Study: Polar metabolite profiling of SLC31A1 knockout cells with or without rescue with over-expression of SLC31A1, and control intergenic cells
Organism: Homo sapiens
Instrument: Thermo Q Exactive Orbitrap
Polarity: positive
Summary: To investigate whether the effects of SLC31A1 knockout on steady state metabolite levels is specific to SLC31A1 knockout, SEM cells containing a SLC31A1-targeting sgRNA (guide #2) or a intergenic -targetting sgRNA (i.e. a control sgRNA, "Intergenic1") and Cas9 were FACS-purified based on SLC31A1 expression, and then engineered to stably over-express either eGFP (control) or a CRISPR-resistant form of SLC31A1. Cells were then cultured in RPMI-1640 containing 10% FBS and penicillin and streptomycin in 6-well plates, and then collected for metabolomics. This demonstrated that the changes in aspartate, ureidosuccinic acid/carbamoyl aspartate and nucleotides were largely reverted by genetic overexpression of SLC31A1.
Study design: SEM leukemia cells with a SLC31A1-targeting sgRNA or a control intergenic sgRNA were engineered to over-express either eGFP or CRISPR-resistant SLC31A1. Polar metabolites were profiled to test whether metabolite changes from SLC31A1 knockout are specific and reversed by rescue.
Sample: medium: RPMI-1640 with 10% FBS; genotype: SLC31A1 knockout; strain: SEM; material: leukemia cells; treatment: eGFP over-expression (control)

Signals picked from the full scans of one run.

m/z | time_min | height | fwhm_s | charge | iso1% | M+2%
259.939 | 12.87 | 2.4e5 | 19 | - | - | -
988.706 | 12.89 | 2.8e5 | 18 | - | - | -
988.531 | 12.89 | 1.7e5 | 29 | - | - | -
175.144 | 12.92 | 6.5e5 | 18 | 1 | 9 | -
73.076 | 12.92 | 6.4e5 | 6 | - | - | -
255.097 | 12.92 | 5.9e5 | 39 | 1 | 13 | -
988.470 | 12.92 | 2.3e5 | 10 | - | - | -
158.117 | 12.92 | 2.1e5 | 49 | - | - | -
440.943 | 12.92 | 2.0e5 | 24 | - | - | -
988.647 | 12.92 | 1.8e5 | 19 | - | - | -
988.943 | 12.92 | 1.7e5 | 29 | - | - | -
147.076 | 12.95 | 1.5e6 | 8 | - | - | -
361.038 | 12.95 | 2.1e5 | 11 | - | - | -
563.978 | 13.05 | 2.0e6 | 16 | 1 | 23 | 15
545.965 | 13.05 | 1.5e6 | 16 | 1 | 28 | 16
586.994 | 13.05 | 9.6e5 | 16 | 1 | 25 | 16
258.110 | 13.05 | 5.0e5 | 6 | - | - | -
562.994 | 13.05 | 4.6e5 | 16 | - | - | -
567.947 | 13.05 | 3.8e5 | 19 | 1 | 31 | 19
505.070 | 13.05 | 2.9e5 | 6 | - | - | -
132.077 | 13.05 | 2.1e5 | 16 | - | - | -
581.005 | 13.05 | 2.1e5 | 16 | - | - | -
250.038 | 13.11 | 2.9e5 | 13 | - | - | -
585.960 | 13.14 | 3.2e5 | 18 | - | - | -
377.119 | 13.14 | 2.1e5 | 11 | - | - | -
152.057 | 13.16 | 7.8e5 | 34 | - | - | -
162.961 | 13.16 | 2.1e5 | 24 | - | - | -
184.943 | 13.16 | 2.1e5 | 26 | - | - | -
216.632 | 13.41 | 2.8e5 | 24 | 2 | 23 | -
714.811 | 13.43 | 6.8e5 | 53 | - | - | -
714.894 | 13.43 | 6.6e5 | 29 | - | - | -
779.793 | 13.46 | 4.1e5 | 26 | - | - | -
857.371 | 13.49 | 2.5e5 | 53 | - | - | -
129.139 | 13.54 | 1.4e6 | 44 | - | - | -
779.610 | 13.54 | 7.7e5 | 53 | - | - | -
714.560 | 13.54 | 6.8e5 | 53 | - | - | -
857.471 | 13.54 | 3.5e5 | 47 | - | - | -
204.171 | 13.54 | 3.1e5 | 50 | - | - | -
176.092 | 13.54 | 2.5e5 | 31 | - | - | -
779.337 | 13.57 | 3.1e5 | 37 | - | - | -
779.883 | 13.57 | 2.7e5 | 18 | - | - | -
714.643 | 13.60 | 9.5e5 | 36 | - | - | -
128.071 | 13.60 | 2.7e5 | 40 | - | - | -
714.727 | 13.62 | 7.8e5 | 47 | - | - | -
73.076 | 13.62 | 5.2e5 | 6 | - | - | -
84.081 | 13.62 | 4.4e5 | 19 | - | - | -
136.100 | 13.62 | 3.5e5 | 18 | - | - | -
129.102 | 13.62 | 3.4e5 | 19 | - | - | -
154.130 | 13.62 | 2.1e5 | 16 | - | - | -
247.166 | 13.62 | 1.8e5 | 153 | - | - | -
115.123 | 13.65 | 1.6e6 | 246 | - | - | -
779.520 | 13.65 | 9.1e5 | 32 | - | - | -
779.702 | 13.65 | 7.5e5 | 50 | - | - | -
154.124 | 13.65 | 7.3e5 | 18 | - | - | -
90.095 | 13.65 | 4.1e5 | 19 | - | - | -
212.164 | 13.65 | 2.8e5 | 451 | - | - | -
714.476 | 13.68 | 5.1e5 | 40 | 2 | 91 | -
198.112 | 13.68 | 2.4e5 | 446 | - | - | -
135.088 | 13.68 | 1.8e5 | 24 | - | - | -
126.066 | 13.70 | 3.5e5 | 40 | - | - | -
715.061 | 13.70 | 3.3e5 | 47 | - | - | -
304.066 | 13.73 | 1.8e6 | 13 | 1 | 13 | -
366.041 | 13.73 | 9.4e5 | 15 | 1 | 13 | -
665.129 | 13.73 | 7.3e5 | 10 | 1 | 28 | -
276.071 | 13.73 | 5.9e5 | 13 | 1 | 13 | -
286.056 | 13.73 | 5.1e5 | 13 | - | - | -
194.045 | 13.73 | 3.8e5 | 10 | - | - | -
388.023 | 13.73 | 3.4e5 | 16 | - | - | -
258.061 | 13.73 | 3.3e5 | 10 | - | - | -
555.147 | 13.73 | 3.0e5 | 10 | - | - | -
96.081 | 13.73 | 2.9e5 | 459 | - | - | -
212.055 | 13.73 | 2.7e5 | 13 | - | - | -
425.140 | 13.73 | 2.6e5 | 10 | - | - | -
385.073 | 13.73 | 2.0e5 | 15 | - | - | -
453.172 | 13.73 | 1.8e5 | 10 | - | - | -
779.428 | 13.76 | 6.4e5 | 24 | - | - | -
779.884 | 13.76 | 2.9e5 | 13 | - | - | -
139.123 | 13.84 | 2.1e6 | 238 | - | - | -
83.060 | 13.92 | 2.4e6 | 8 | - | - | -
87.092 | 13.92 | 1.8e6 | 55 | - | - | -
70.065 | 13.95 | 4.9e5 | 10 | - | - | -
157.108 | 13.95 | 2.9e5 | 8 | - | - | -
138.105 | 13.95 | 2.6e5 | 6 | - | - | -
779.245 | 13.95 | 2.0e5 | 18 | - | - | -
124.041 | 13.95 | 1.9e5 | 36 | - | - | -
710.509 | 13.95 | 1.8e5 | 24 | - | - | -
156.138 | 13.97 | 1.9e5 | 448 | - | - | -
988.588 | 14.00 | 2.7e5 | 13 | - | - | -
83.060 | 14.03 | 2.6e6 | 15 | - | - | -
155.107 | 14.03 | 4.1e5 | 458 | - | - | -
138.105 | 14.05 | 7.2e5 | 8 | - | - | -
175.102 | 14.05 | 4.4e5 | 11 | - | - | -
857.270 | 14.05 | 3.6e5 | 18 | - | - | -
175.136 | 14.05 | 3.5e5 | 21 | - | - | -
114.103 | 14.05 | 3.4e5 | 24 | - | - | -
857.571 | 14.05 | 2.8e5 | 44 | - | - | -
621.318 | 14.05 | 1.8e5 | 35 | - | - | -
131.129 | 14.05 | 1.8e5 | 24 | - | - | -
175.127 | 14.08 | 2.1e6 | 24 | - | - | -
175.057 | 14.08 | 6.9e5 | 11 | - | - | -
175.183 | 14.08 | 4.1e5 | 15 | - | - | -
185.134 | 14.08 | 3.6e5 | 18 | - | - | -
175.145 | 14.08 | 3.2e5 | 21 | - | - | -
175.125 | 14.11 | 1.9e6 | 18 | - | - | -
219.108 | 14.11 | 3.7e5 | 16 | - | - | -
349.230 | 14.11 | 3.1e5 | 11 | - | - | -
710.364 | 14.11 | 2.9e5 | 19 | - | - | -
828.590 | 14.11 | 2.3e5 | 19 | - | - | -
186.133 | 14.11 | 1.9e5 | 19 | - | - | -
131.081 | 14.11 | 1.7e5 | 45 | - | - | -
116.071 | 14.13 | 2.4e6 | 16 | 1 | 6 | -
386.207 | 14.13 | 5.9e5 | 16 | 1 | 21 | -
253.096 | 14.13 | 5.0e5 | 23 | - | - | -
219.083 | 14.13 | 4.7e5 | 18 | - | - | -
167.104 | 14.13 | 4.6e5 | 23 | - | - | -
147.076 | 14.13 | 4.2e5 | 6 | - | - | -
183.098 | 14.13 | 2.1e5 | 23 | - | - | -
175.108 | 14.16 | 1.3e6 | 21 | - | - | -
197.101 | 14.16 | 1.0e6 | 21 | - | - | -
70.065 | 14.16 | 1.0e6 | 24 | - | - | -
184.130 | 14.16 | 9.6e5 | 23 | - | - | -
175.140 | 14.16 | 9.2e5 | 8 | - | - | -
175.095 | 14.16 | 8.7e5 | 11 | - | - | -
175.131 | 14.16 | 8.4e5 | 16 | - | - | -
175.180 | 14.16 | 6.4e5 | 15 | - | - | -
175.087 | 14.16 | 4.1e5 | 11 | - | - | -
175.092 | 14.16 | 3.4e5 | 16 | - | - | -
185.117 | 14.16 | 2.7e5 | 21 | - | - | -
392.288 | 14.16 | 2.4e5 | 459 | - | - | -
193.134 | 14.16 | 2.3e5 | 451 | - | - | -
827.754 | 14.16 | 2.1e5 | 32 | - | - | -
103.131 | 14.16 | 1.9e5 | 307 | - | - | -
75.076 | 14.16 | 1.9e5 | 29 | - | - | -
175.111 | 14.19 | 2.5e6 | 21 | - | - | -
174.088 | 14.19 | 1.1e6 | 23 | - | - | -
138.105 | 14.19 | 9.4e5 | 8 | - | - | -
157.108 | 14.19 | 5.7e5 | 21 | - | - | -
175.106 | 14.19 | 4.2e5 | 19 | - | - | -
122.084 | 14.19 | 3.2e5 | 23 | - | - | -
175.129 | 14.21 | 1.0e6 | 26 | - | - | -
175.058 | 14.21 | 5.9e5 | 10 | - | - | -
185.136 | 14.21 | 4.7e5 | 24 | - | - | -
187.131 | 14.21 | 3.5e5 | 23 | - | - | -
857.169 | 14.21 | 1.8e5 | 13 | - | - | -
714.560 | 14.24 | 5.5e5 | 8 | - | - | -
175.099 | 14.24 | 3.5e5 | 6 | - | - | -
828.424 | 14.24 | 3.3e5 | 29 | - | - | -
207.109 | 14.24 | 2.4e5 | 19 | - | - | -
130.159 | 14.29 | 1.5e6 | 13 | - | - | -
112.087 | 14.29 | 6.7e5 | 37 | - | - | -
185.120 | 14.29 | 3.6e5 | 19 | - | - | -
111.092 | 14.32 | 2.5e6 | 265 | - | - | -
145.108 | 14.32 | 3.5e5 | 31 | - | - | -
146.092 | 14.35 | 2.5e5 | 44 | - | - | -
175.182 | 14.38 | 1.8e5 | 8 | - | - | -
136.103 | 14.43 | 6.3e5 | 42 | - | - | -
128.082 | 14.43 | 2.3e5 | 73 | - | - | -
128.101 | 14.43 | 2.0e5 | 42 | - | - | -
252.163 | 14.46 | 3.6e5 | 19 | 2 | 23 | -
189.134 | 14.56 | 1.9e6 | 21 | 1 | 8 | -
140.126 | 14.59 | 2.0e5 | 399 | - | - | -
779.429 | 14.70 | 2.1e5 | 33 | - | - | -
147.076 | 14.78 | 1.9e6 | 7 | - | - | -
130.050 | 14.78 | 1.3e6 | 7 | - | - | -
132.066 | 14.78 | 7.9e5 | 8 | - | - | -
132.077 | 14.78 | 4.3e5 | 7 | - | - | -
258.110 | 14.78 | 2.7e5 | 10 | - | - | -
90.055 | 14.78 | 2.1e5 | 168 | - | - | -
139.123 | 15.13 | 2.1e6 | 196 | - | - | -
287.244 | 15.24 | 3.3e5 | 59 | - | - | -
257.933 | 15.43 | 8.3e5 | 23 | - | - | -
262.888 | 15.46 | 2.7e5 | 23 | - | - | -
284.870 | 15.46 | 2.4e5 | 23 | - | - | -
104.071 | 15.60 | 1.9e6 | 187 | - | - | -
168.138 | 15.60 | 7.8e5 | 458 | - | - | -
141.138 | 15.87 | 4.1e5 | 335 | - | - | -
88.076 | 15.89 | 1.7e6 | 453 | - | - | -
217.191 | 16.19 | 2.8e5 | 183 | - | - | -
194.117 | 16.28 | 4.8e5 | 8 | - | - | -
115.123 | 16.30 | 2.0e6 | 197 | - | - | -
109.101 | 16.30 | 4.8e5 | 450 | - | - | -
100.112 | 16.30 | 4.6e5 | 464 | - | - | -
152.047 | 16.36 | 8.1e5 | 454 | - | - | -
145.170 | 16.36 | 3.3e5 | 272 | - | - | -
202.180 | 16.38 | 6.6e5 | 456 | - | - | -
147.076 | 16.38 | 4.8e5 | 36 | - | - | -
298.097 | 16.38 | 1.8e5 | 13 | - | - | -
194.118 | 16.41 | 4.7e5 | 64 | - | - | -
117.066 | 16.41 | 3.8e5 | 65 | - | - | -
111.092 | 16.44 | 2.8e6 | 7 | - | - | -
128.107 | 16.44 | 3.8e5 | 454 | - | - | -
276.196 | 16.44 | 1.8e5 | 424 | - | - | -
170.117 | 16.55 | 3.5e5 | 451 | - | - | -
261.121 | 16.66 | 3.7e5 | 208 | - | - | -
440.944 | 16.66 | 1.8e5 | 10 | - | - | -
173.117 | 16.76 | 2.4e5 | 194 | - | - | -
128.953 | 16.85 | 1.9e6 | 56 | - | - | -
163.071 | 16.96 | 3.4e5 | 29 | - | - | -
98.096 | 16.96 | 2.4e5 | 343 | - | - | -
184.181 | 16.98 | 2.6e5 | 387 | - | - | -
217.107 | 16.98 | 2.4e5 | 355 | - | - | -
198.001 | 17.01 | 1.9e5 | 183 | - | - | -
116.107 | 17.15 | 2.3e5 | 333 | - | - | -
75.055 | 17.17 | 2.8e5 | 41 | - | - | -
197.017 | 17.17 | 2.3e5 | 127 | - | - | -
374.904 | 17.23 | 2.8e5 | 96 | 1 | 16 | -
147.168 | 17.31 | 1.3e6 | 165 | - | - | -
117.139 | 17.31 | 5.0e5 | 270 | - | - | -
241.154 | 17.31 | 2.7e5 | 451 | - | - | -
105.066 | 17.34 | 7.7e5 | 28 | - | - | -
143.040 | 17.34 | 7.3e5 | 217 | - | - | -
119.040 | 17.39 | 1.9e5 | 127 | - | - | -
296.926 | 17.42 | 1.9e5 | 46 | - | - | -
89.107 | 17.47 | 1.0e6 | 184 | - | - | -
135.076 | 17.47 | 9.7e5 | 24 | 1 | 6 | -
147.162 | 17.47 | 2.2e5 | 109 | - | - | -
160.181 | 17.50 | 1.7e5 | 72 | - | - | -
194.115 | 17.58 | 2.1e6 | 18 | 1 | 10 | -
250.178 | 17.58 | 6.6e5 | 27 | 1 | 14 | -
250.051 | 17.58 | 4.6e5 | 15 | - | - | -
209.126 | 17.58 | 2.6e5 | 38 | - | - | -
215.223 | 17.58 | 2.1e5 | 63 | - | - | -
140.971 | 17.64 | 4.7e5 | 22 | - | - | -
180.964 | 17.64 | 4.3e5 | 18 | - | - | -
186.944 | 17.64 | 3.3e5 | 14 | - | - | -
226.936 | 17.64 | 2.8e5 | 38 | - | - | -
440.943 | 17.64 | 2.3e5 | 19 | - | - | -
292.908 | 17.64 | 2.0e5 | 10 | - | - | -
166.975 | 17.69 | 6.2e5 | 29 | - | - | -
352.900 | 17.69 | 1.8e5 | 10 | - | - | -
128.946 | 17.71 | 1.5e6 | 11 | - | - | -
252.025 | 17.71 | 4.1e5 | 25 | - | - | -
256.059 | 17.71 | 3.1e5 | 22 | - | - | -
236.073 | 17.71 | 1.9e5 | 8 | - | - | -
425.869 | 17.74 | 9.4e5 | 25 | - | - | -
421.870 | 17.74 | 5.6e5 | 25 | - | - | -
340.902 | 17.74 | 3.9e5 | 19 | - | - | -
128.989 | 17.74 | 2.8e5 | 11 | - | - | -
332.868 | 17.74 | 2.8e5 | 24 | - | - | -
413.266 | 17.74 | 2.2e5 | 34 | - | - | -
610.866 | 17.77 | 7.4e5 | 19 | - | - | -
128.939 | 17.77 | 4.4e5 | 24 | - | - | -
319.895 | 17.77 | 2.9e5 | 33 | - | - | -
572.852 | 17.77 | 2.8e5 | 24 | - | - | -
354.883 | 17.77 | 1.9e5 | 16 | - | - | -
212.936 | 17.79 | 2.7e6 | 29 | - | - | -
866.761 | 17.79 | 1.2e6 | 17 | - | - | -
793.767 | 17.79 | 1.2e6 | 17 | - | - | -
128.992 | 17.79 | 1.2e6 | 14 | - | - | -
667.793 | 17.79 | 1.1e6 | 17 | - | - | -
835.758 | 17.79 | 8.7e5 | 17 | - | - | -
102.974 | 17.79 | 8.4e5 | 22 | - | - | -
844.724 | 17.79 | 6.9e5 | 21 | - | - | -
317.916 | 17.79 | 6.6e5 | 22 | - | - | -
358.918 | 17.79 | 6.1e5 | 22 | - | - | -
700.769 | 17.79 | 5.7e5 | 17 | - | - | -
209.942 | 17.79 | 5.1e5 | 21 | - | - | -
572.806 | 17.79 | 5.1e5 | 22 | - | - | -
128.965 | 17.79 | 4.7e5 | 22 | - | - | -
104.008 | 17.79 | 4.5e5 | 30 | - | - | -
499.828 | 17.79 | 3.9e5 | 19 | - | - | -
919.739 | 17.79 | 3.9e5 | 17 | - | - | -
943.691 | 17.79 | 3.8e5 | 21 | - | - | -
550.838 | 17.79 | 3.8e5 | 19 | - | - | -
766.743 | 17.79 | 3.7e5 | 22 | - | - | -
959.758 | 17.79 | 3.3e5 | 21 | - | - | -
438.833 | 17.79 | 3.3e5 | 11 | - | - | -
794.269 | 17.79 | 3.0e5 | 13 | - | - | -
834.287 | 17.79 | 2.5e5 | 8 | - | - | -
75.200 | 17.79 | 1.9e5 | 17 | - | - | -
744.762 | 17.79 | 1.9e5 | 16 | - | - | -
75.200 | 17.79 | 1.8e5 | 22 | - | - | -
760.794 | 17.82 | 2.6e6 | 19 | - | - | -
738.812 | 17.82 | 2.4e6 | 22 | 1 | 15 | -
906.777 | 17.82 | 2.4e6 | 19 | - | - | -
870.703 | 17.82 | 1.9e6 | 19 | - | - | -
342.886 | 17.82 | 1.8e6 | 25 | - | - | -
800.812 | 17.82 | 1.7e6 | 17 | - | - | -
884.794 | 17.82 | 1.4e6 | 22 | - | - | -
813.776 | 17.82 | 1.1e6 | 19 | - | - | -
976.668 | 17.82 | 1.1e6 | 17 | - | - | -
886.766 | 17.82 | 1.0e6 | 16 | - | - | -
687.803 | 17.82 | 8.9e5 | 19 | - | - | -
769.813 | 17.82 | 7.8e5 | 11 | - | - | -
583.811 | 17.82 | 7.3e5 | 19 | - | - | -
315.906 | 17.82 | 7.3e5 | 27 | - | - | -
694.848 | 17.82 | 7.2e5 | 25 | - | - | -
634.820 | 17.82 | 7.2e5 | 21 | - | - | -
340.860 | 17.82 | 6.9e5 | 25 | - | - | -
665.820 | 17.82 | 6.8e5 | 17 | - | - | -
292.920 | 17.82 | 5.6e5 | 21 | - | - | -
773.757 | 17.82 | 5.1e5 | 17 | - | - | -
727.821 | 17.82 | 5.1e5 | 10 | - | - | -
778.830 | 17.82 | 4.9e5 | 22 | - | - | -
901.704 | 17.82 | 4.9e5 | 11 | - | - | -
811.803 | 17.82 | 4.9e5 | 24 | - | - | -
888.709 | 17.82 | 4.8e5 | 21 | - | - | -
210.943 | 17.82 | 4.1e5 | 25 | - | - | -
423.880 | 17.82 | 3.7e5 | 22 | - | - | -
685.830 | 17.82 | 3.6e5 | 17 | - | - | -
930.730 | 17.82 | 3.3e5 | 14 | - | - | -
647.784 | 17.82 | 3.1e5 | 8 | - | - | -
895.785 | 17.82 | 2.9e5 | 11 | - | - | -
316.921 | 17.82 | 2.7e5 | 25 | - | - | -
84.964 | 17.82 | 2.6e5 | 29 | - | - | -
70.753 | 17.82 | 2.6e5 | 27 | - | - | -
360.897 | 17.82 | 2.4e5 | 25 | - | - | -
822.794 | 17.85 | 2.6e6 | 22 | 1 | 14 | -
716.830 | 17.85 | 2.5e6 | 22 | 1 | 13 | -
844.776 | 17.85 | 2.1e6 | 21 | - | - | -
928.758 | 17.85 | 2.0e6 | 21 | 1 | 18 | -
932.704 | 17.85 | 1.8e6 | 21 | - | - | -
848.721 | 17.85 | 1.5e6 | 17 | - | - | -
105.042 | 17.85 | 1.5e6 | 22 | - | - | -
950.740 | 17.85 | 1.3e6 | 17 | - | - | -
718.803 | 17.85 | 1.2e6 | 17 | - | - | -
128.961 | 17.85 | 1.1e6 | 25 | - | - | -
464.859 | 17.85 | 1.1e6 | 24 | - | - | -
802.785 | 17.85 | 1.1e6 | 17 | - | - | -
625.787 | 17.85 | 9.6e5 | 14 | - | - | -
990.759 | 17.85 | 9.5e5 | 21 | - | - | -
751.775 | 17.85 | 8.7e5 | 21 | - | - | -
709.784 | 17.85 | 8.4e5 | 17 | - | - | -
169.980 | 17.85 | 8.3e5 | 30 | - | - | -
837.731 | 17.85 | 8.0e5 | 19 | - | - | -
815.749 | 17.85 | 7.9e5 | 17 | - | - | -
897.758 | 17.85 | 7.7e5 | 13 | - | - | -
696.821 | 17.85 | 7.2e5 | 17 | - | - | -
864.785 | 17.85 | 6.9e5 | 14 | - | - | -
917.768 | 17.85 | 6.0e5 | 21 | - | - | -
846.748 | 17.85 | 6.0e5 | 14 | - | - | -
561.828 | 17.85 | 5.8e5 | 16 | - | - | -
853.794 | 17.85 | 5.8e5 | 17 | - | - | -
316.907 | 17.85 | 5.3e5 | 22 | - | - | -
106.971 | 17.85 | 5.2e5 | 33 | - | - | -
753.748 | 17.85 | 4.9e5 | 19 | - | - | -
623.829 | 17.85 | 4.7e5 | 16 | - | - | -
594.832 | 17.85 | 4.7e5 | 14 | - | - | -
73.197 | 17.85 | 4.6e5 | 17 | - | - | -
128.966 | 17.85 | 4.4e5 | 19 | - | - | -
972.722 | 17.85 | 3.9e5 | 19 | - | - | -
814.277 | 17.85 | 3.5e5 | 10 | - | - | -
73.195 | 17.85 | 3.5e5 | 24 | - | - | -
784.780 | 17.85 | 2.8e5 | 17 | - | - | -
442.875 | 17.85 | 2.7e5 | 27 | - | - | -
77.643 | 17.85 | 2.4e5 | 19 | - | - | -
89.417 | 17.85 | 2.4e5 | 17 | - | - | -
86.974 | 17.85 | 2.2e5 | 14 | - | - | -
89.416 | 17.85 | 2.1e5 | 16 | - | - | -
86.973 | 17.85 | 2.1e5 | 19 | - | - | -
84.081 | 17.85 | 2.1e5 | 11 | - | - | -
822.743 | 17.87 | 1.5e6 | 14 | - | - | -
824.767 | 17.87 | 1.3e6 | 14 | - | - | -
910.723 | 17.87 | 1.2e6 | 22 | - | - | -
791.794 | 17.87 | 1.1e6 | 17 | - | - | -
833.785 | 17.87 | 1.1e6 | 14 | - | - | -
656.802 | 17.87 | 1.1e6 | 16 | - | - | -
488.843 | 17.87 | 1.1e6 | 25 | - | - | -
740.785 | 17.87 | 1.0e6 | 17 | - | - | -
729.794 | 17.87 | 1.0e6 | 16 | - | - | -
855.767 | 17.87 | 9.6e5 | 17 | - | - | -
678.770 | 17.87 | 9.3e5 | 13 | - | - | -
875.776 | 17.87 | 8.9e5 | 16 | - | - | -
707.812 | 17.87 | 8.8e5 | 14 | - | - | -
749.802 | 17.87 | 8.6e5 | 14 | - | - | -
780.804 | 17.87 | 8.1e5 | 13 | - | - | -
762.767 | 17.87 | 8.1e5 | 16 | - | - | -
888.741 | 17.87 | 7.4e5 | 19 | 1 | 88 | -
302.905 | 17.87 | 6.8e5 | 25 | - | - | -
660.779 | 17.87 | 5.7e5 | 19 | - | - | -
859.712 | 17.87 | 5.5e5 | 13 | - | - | -
784.745 | 17.87 | 5.4e5 | 17 | - | - | -
292.876 | 17.87 | 4.8e5 | 21 | - | - | -
128.970 | 17.87 | 4.5e5 | 19 | - | - | -
581.838 | 17.87 | 4.3e5 | 17 | - | - | -
689.775 | 17.87 | 4.2e5 | 19 | - | - | -
817.721 | 17.87 | 4.2e5 | 17 | - | - | -
899.731 | 17.87 | 4.0e5 | 14 | - | - | -
868.731 | 17.87 | 3.9e5 | 14 | - | - | -
209.972 | 17.87 | 3.8e5 | 29 | - | - | -
70.754 | 17.87 | 3.5e5 | 21 | - | - | -
463.873 | 17.87 | 3.5e5 | 22 | - | - | -
806.729 | 17.87 | 3.2e5 | 17 | - | - | -
235.014 | 17.87 | 2.9e5 | 25 | - | - | -
275.032 | 17.87 | 2.6e5 | 25 | - | - | -
80.085 | 17.87 | 2.6e5 | 17 | - | - | -
845.277 | 17.87 | 2.6e5 | 14 | - | - | -
77.639 | 17.87 | 2.5e5 | 17 | - | - | -
80.084 | 17.87 | 2.5e5 | 16 | - | - | -
909.250 | 17.87 | 2.5e5 | 11 | - | - | -
77.640 | 17.87 | 2.3e5 | 21 | - | - | -
783.277 | 17.87 | 2.0e5 | 13 | - | - | -
128.913 | 17.90 | 1.1e6 | 22 | - | - | -
234.927 | 17.90 | 1.1e6 | 25 | - | - | -
541.820 | 17.90 | 9.7e5 | 22 | - | - | -
968.777 | 17.90 | 9.2e5 | 16 | - | - | -
603.820 | 17.90 | 7.1e5 | 13 | - | - | -
877.749 | 17.90 | 7.0e5 | 17 | - | - | -
340.903 | 17.90 | 6.3e5 | 16 | - | - | -
907.779 | 17.90 | 4.4e5 | 16 | - | - | -
